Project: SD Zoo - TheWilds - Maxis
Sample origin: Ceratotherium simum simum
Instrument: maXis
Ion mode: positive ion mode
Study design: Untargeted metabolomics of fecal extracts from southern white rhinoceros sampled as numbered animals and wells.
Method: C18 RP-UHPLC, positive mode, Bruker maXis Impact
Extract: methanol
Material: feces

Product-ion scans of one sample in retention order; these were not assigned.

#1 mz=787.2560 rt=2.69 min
657.2271=100
787.2614=54
658.2299=39
577.2636=25
639.2173=22
578.2628=10
445.2138=6
659.2358=6
287.9980=5
446.2255=5
565.0928=3
640.2264=3
487.2286=3
583.4241=3

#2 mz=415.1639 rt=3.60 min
245.0695=100
263.0808=70
227.0592=48
209.0479=14
264.0848=11
246.0751=11
415.1646=7
228.0635=5
189.0457=4
281.0931=4
209.0833=4
413.2224=3
287.1664=3
201.0459=3

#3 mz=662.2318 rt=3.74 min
295.0964=100
296.0997=18
267.1017=18
313.1072=11
268.1047=4
249.0909=3
314.1117=3
253.0860=3
285.1127=3
297.1038=3
277.0844=2

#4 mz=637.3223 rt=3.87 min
344.1723=100
305.1483=37
637.3221=34
287.1378=30
343.1653=30
345.1779=20
469.2546=18
306.1548=12
512.2395=11
470.2568=7
245.1267=4
489.1261=4
303.1344=4
450.1991=4

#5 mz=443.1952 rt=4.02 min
277.0960=100
259.0852=89
241.0741=49
278.1007=15
223.0632=11
443.1910=10
260.0904=8
295.1076=8
242.0780=5
203.0604=4
167.0365=3
315.1362=3
205.0577=2
185.0471=2

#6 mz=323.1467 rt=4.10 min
303.1143=100
304.1185=20
195.0699=18
301.0958=18
285.1003=14
209.0726=12
182.0559=8
157.0173=8
261.1057=7
169.0993=7
258.0957=7
183.0645=7
137.0571=6
184.0751=6

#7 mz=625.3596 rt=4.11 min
622.0291=100
623.0317=24
540.0064=12
468.2491=8
477.9906=6
593.3350=5
558.0165=4
475.9912=3
344.1732=3
393.9706=3
469.2535=3
455.9893=2
413.9782=2
594.3362=2

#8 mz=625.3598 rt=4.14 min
622.0286=100
623.0314=24
540.0070=13
468.2503=7
593.3342=5
477.9904=5
558.0184=3
475.9950=3
344.1727=3
455.9869=3
393.9695=3
541.0089=3
469.2516=2

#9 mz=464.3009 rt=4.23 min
464.3007=100
273.0408=45
302.0403=17
407.0765=11
178.0836=11
150.0932=10
287.0556=8
287.1820=7
133.0631=7
109.0649=7
137.0620=6
303.1379=5
307.1526=5
292.1905=5

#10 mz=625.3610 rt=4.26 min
622.0296=100
623.0323=24
540.0076=12
477.9902=5
558.0190=4
475.9941=3
455.9883=3
393.9708=3

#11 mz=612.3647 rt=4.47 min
612.3629=100
487.2804=78
488.2857=26
609.3678=10
251.0809=10
484.2728=9
267.1147=8
327.1385=8
180.1017=8
486.6761=7
267.1581=7
165.0196=6
147.0430=6
487.2158=6

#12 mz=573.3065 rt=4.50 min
255.1846=100
555.2970=33
573.3070=25
243.1861=20
256.1872=18
241.1693=17
556.2996=15
313.1201=12
494.3942=11
389.2500=10
512.4006=9
239.1559=9
390.2542=8
268.1534=8

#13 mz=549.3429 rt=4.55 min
300.1844=100
299.1753=53
549.3427=28
425.2671=24
301.1880=19
424.2605=14
426.2714=6
137.0588=4
302.1891=3
547.3245=3
297.1312=3
149.0585=2

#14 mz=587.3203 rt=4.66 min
255.1857=100
555.3000=55
556.2952=31
256.1904=29
243.1864=20
389.2522=19
313.1198=15
587.3237=14
123.0422=14
137.0600=11
181.0827=10
287.1397=10
558.0178=8
449.1975=8

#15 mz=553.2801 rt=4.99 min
553.2814=100
387.2301=54
388.2362=49
432.1930=47
255.1834=29
550.4130=14
433.1967=13
389.2433=10
480.3387=9
267.1456=9
372.2054=7
256.1873=7
311.1430=6
241.1699=6

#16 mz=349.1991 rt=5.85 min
349.1987=100
145.1002=2
142.5149=2

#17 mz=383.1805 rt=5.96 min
383.1833=100
121.0636=12
121.0993=6
179.0664=5
123.0382=4
381.2436=4
181.0785=4
175.0735=4
183.0595=4
203.1787=4
237.1089=3
147.1174=3
194.0867=3
235.0942=3

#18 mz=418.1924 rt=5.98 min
395.1765=100
317.2002=69
299.1893=54
377.1676=44
313.2049=34
281.1793=28
396.1814=25
413.1824=21
277.1833=13
295.1947=13
134.9440=13
378.1701=12
318.2048=9
97.0654=9

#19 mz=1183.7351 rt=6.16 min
1183.7336=100
569.2753=6
340.1815=5
542.3159=5
601.3698=5
183.1456=4
844.4995=4

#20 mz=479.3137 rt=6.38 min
479.3169=100
251.0316=11
477.2529=8
195.1044=8
99.0451=6
123.0784=6
137.0572=6
385.2159=5
237.1120=5
176.9912=5
264.2661=5
149.1006=5
195.0017=5
423.1766=4

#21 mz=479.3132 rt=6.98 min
479.3141=100
155.0084=16
123.0436=11
163.0717=7
123.0795=7
267.1157=6
205.1198=6
265.1034=6
477.3223=6
249.1123=6
193.0815=6
137.0581=5
191.1004=5
423.2495=5

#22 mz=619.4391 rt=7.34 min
540.0063=100
477.9886=36
558.0187=32
619.4388=31
475.9958=17
393.9717=16
415.9743=16
455.9862=14
413.9775=11
331.9516=9
351.9608=9
541.0066=8
289.9423=6
457.9819=5

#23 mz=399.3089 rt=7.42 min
399.3104=100
123.0416=13
209.0771=8
237.1082=7
179.0718=5
123.0803=4
113.0597=4
193.0864=4
119.0839=4
340.3549=3

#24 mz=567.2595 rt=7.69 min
567.2614=100
524.2430=27
523.2716=17
539.2614=16
525.2441=13
565.2762=11
495.2762=10
123.0417=8
549.2453=7
538.2554=7
509.2239=6
540.2677=6
480.2514=5
237.1097=5

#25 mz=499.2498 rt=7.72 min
123.0405=100
209.0803=78
237.1117=72
195.0979=64
181.0837=59
255.1185=57
223.0962=46
123.0824=39
497.2664=36
137.0563=32
135.0832=31
265.1053=29
253.1401=29
279.1577=29

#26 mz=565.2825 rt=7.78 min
565.2801=100
524.2509=9
123.0416=9
137.0569=8
121.0642=7
251.1323=6
197.0747=6
179.1022=5
319.1873=5
539.2562=5
221.1100=5

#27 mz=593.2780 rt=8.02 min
593.2770=100
533.2521=14
137.0584=5
534.2629=5
461.2395=4
123.0410=3
477.2360=3
209.0750=3
385.1911=2
505.2296=2
216.9196=2
181.0828=2
591.3084=2
193.0813=2

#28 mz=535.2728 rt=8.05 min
535.2711=100
477.2625=3
476.2594=3
463.2794=2
123.0397=2
447.2198=1
507.2712=1
137.0578=1
193.0878=1
255.1226=1
197.0770=1
520.2362=1
271.1204=1
323.1532=1

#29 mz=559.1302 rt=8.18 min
559.1298=100
237.1116=10
123.0421=9
209.0763=8
181.0851=8
251.1269=8
295.1461=7
223.0927=6
235.1300=6
269.1351=6
311.1438=5
293.1335=5
557.2776=5
179.0688=5

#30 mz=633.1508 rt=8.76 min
633.1506=100
329.1561=9
197.0774=9
123.0413=7
255.1170=5
269.1369=5
181.0812=4
137.0585=4
311.1458=4
327.1401=4
211.0927=4
183.0600=4
239.0958=4
253.1393=4

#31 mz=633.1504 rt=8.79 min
633.1485=100
329.1528=18
123.0425=17
181.0829=12
237.1097=10
137.0573=9
327.1414=9
295.1512=7
197.0795=7
313.1629=5
209.0811=5
357.1560=4
269.1355=4
253.1050=4

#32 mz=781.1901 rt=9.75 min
781.1880=100
123.0420=12
255.1177=10
137.0574=8
295.1499=7
181.0836=7
385.1814=7
209.0767=6
443.2190=5
417.1940=5
281.1343=5
197.0798=5
269.1339=5
267.1201=5

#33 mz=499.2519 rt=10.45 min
123.0413=100
237.1094=94
181.0843=88
195.0995=76
295.1516=63
179.0672=55
255.1203=51
369.1884=44
309.1645=40
137.0567=37
251.1271=36
497.2312=31
179.1055=31
90.9769=30

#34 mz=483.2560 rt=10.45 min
237.1103=100
123.0413=84
195.1004=58
181.0850=58
295.1513=57
137.0573=47
235.1302=46
483.2553=36
209.0781=32
223.0921=32
481.2451=32
255.1190=28
197.0804=28
193.0846=27

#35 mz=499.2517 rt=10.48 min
123.0414=100
237.1081=66
181.0831=60
255.1208=55
295.1535=43
223.0943=41
137.0572=41
179.0686=37
193.0829=34
499.2529=34
195.0992=33
177.0880=28
197.0785=27
235.1300=26

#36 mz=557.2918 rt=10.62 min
123.0423=100
237.1107=71
181.0836=62
195.0994=55
197.0781=47
295.1542=46
137.0569=45
251.1251=44
179.0670=42
158.9646=42
235.1315=40
555.3143=37
193.0843=35
255.1196=34

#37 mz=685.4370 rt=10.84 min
685.4354=100
123.0411=5
255.1207=4
209.0797=4
197.0790=3
311.1480=3
329.1560=3
385.1829=3
295.1517=3
181.0820=3
237.1098=3
137.0576=3
226.9515=3
323.1467=2

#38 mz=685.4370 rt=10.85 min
685.4374=100
123.0417=6
137.0565=3
237.1116=3
329.1534=3
255.1211=3
385.1841=3
209.0787=3
195.0995=3
341.1597=2
211.0956=2
216.9233=2
197.0790=2
323.1454=2

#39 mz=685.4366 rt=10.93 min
685.4368=100
237.1102=2
255.1205=2
123.0420=2
137.0564=2
369.1875=2
209.0784=1
325.1614=1
329.1560=1
183.0610=1
195.0980=1
311.1471=1
181.0820=1
367.1742=1

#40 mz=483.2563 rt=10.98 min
237.1092=100
123.0418=90
295.1501=78
181.0833=71
209.0787=63
195.1002=56
193.0840=42
177.0890=39
223.0940=37
197.0783=36
251.1270=34
235.1301=33
481.2675=33
255.1226=28

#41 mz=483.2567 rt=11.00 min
237.1096=100
123.0414=69
295.1521=65
181.0821=55
223.0939=39
137.0566=37
255.1216=32
235.1293=32
481.2750=32
209.0795=32
195.0986=31
483.2566=30
183.0618=30
251.1229=28

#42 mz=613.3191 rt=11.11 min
181.0828=100
195.0997=92
123.0415=85
295.1519=79
329.1564=70
237.1105=65
311.1486=65
137.0583=64
255.1196=59
197.0799=52
313.1619=48
177.0892=41
235.1308=34
251.1244=33

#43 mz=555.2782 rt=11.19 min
237.1093=100
123.0414=100
181.0842=97
295.1519=57
195.0997=51
137.0569=46
223.0926=39
197.0790=38
553.2946=31
311.1508=29
179.0673=27
553.2614=27
235.1265=27
226.9522=26

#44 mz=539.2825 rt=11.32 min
282.2789=100
237.1110=47
123.0411=47
295.1527=33
181.0827=30
539.2822=27
235.1303=27
193.0834=25
195.0986=25
137.0583=24
209.0779=22
179.0683=20
251.1230=20
299.3055=19

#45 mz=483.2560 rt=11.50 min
237.1097=100
181.0827=80
123.0410=75
295.1508=65
195.0993=51
179.0674=49
209.0780=49
483.2532=46
481.2435=38
193.0837=37
223.0934=33
235.1324=29
351.1743=29
353.1947=27

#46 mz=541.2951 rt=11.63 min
123.0405=100
181.0830=92
237.1105=83
235.1314=58
193.0831=51
295.1519=49
209.0786=45
541.2991=38
137.0575=38
353.1946=37
351.1780=36
223.0934=32
221.1136=32
205.0465=32

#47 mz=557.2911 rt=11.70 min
123.0419=100
181.0817=79
237.1096=65
295.1526=51
557.2952=46
253.1405=44
197.0781=38
235.1313=37
195.0990=36
239.1265=35
137.0571=34
193.0837=32
311.1453=31
251.1240=31

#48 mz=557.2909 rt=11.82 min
123.0419=100
195.1004=56
237.1090=54
181.0848=54
295.1526=52
255.1228=46
197.0779=36
209.0764=30
137.0567=27
555.2770=26
193.0844=25
557.2980=24
211.0934=23
239.1234=23

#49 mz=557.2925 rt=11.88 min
237.1104=100
123.0417=99
197.0784=73
181.0837=62
195.0996=62
295.1496=57
137.0573=55
557.2926=51
255.1184=44
193.0827=39
251.1280=39
311.1440=37
179.0696=37
209.0792=36

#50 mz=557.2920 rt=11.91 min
123.0415=100
295.1526=73
195.0995=69
181.0827=68
255.1202=67
237.1096=62
557.2916=60
311.1468=51
197.0776=51
239.1255=46
209.0772=43
251.1256=38
555.2725=36
137.0583=34

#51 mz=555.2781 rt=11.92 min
123.0422=100
181.0838=72
237.1099=62
137.0565=51
179.0700=46
295.1518=44
195.0998=39
311.1485=39
255.1225=35
251.1251=35
197.0775=32
235.1307=31
193.0845=31
553.2948=30

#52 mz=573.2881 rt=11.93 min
123.0430=100
181.0826=88
237.1098=67
195.0992=66
255.1196=54
137.0573=42
311.1467=40
209.0812=38
295.1536=38
329.1594=37
197.0777=35
573.2884=35
369.1902=31
269.1361=27

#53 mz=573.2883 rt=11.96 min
123.0406=100
181.0830=89
197.0792=59
329.1572=54
195.0988=48
237.1083=41
137.0576=39
295.1505=36
313.1590=36
253.1048=33
193.0848=30
267.1208=30
255.1189=30
571.3125=30

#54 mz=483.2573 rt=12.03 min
237.1097=100
123.0422=95
181.0840=83
295.1504=67
195.0990=53
253.1397=50
193.0835=45
481.2713=42
179.0683=40
209.0782=40
483.2531=38
179.1033=36
137.0574=34
481.2484=33

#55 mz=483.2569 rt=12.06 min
237.1107=100
123.0421=94
181.0838=72
295.1503=71
195.0984=62
193.0845=51
483.2607=48
353.1938=36
223.0931=36
179.0685=36
209.0776=32
197.0789=31
351.1777=28
251.1253=28
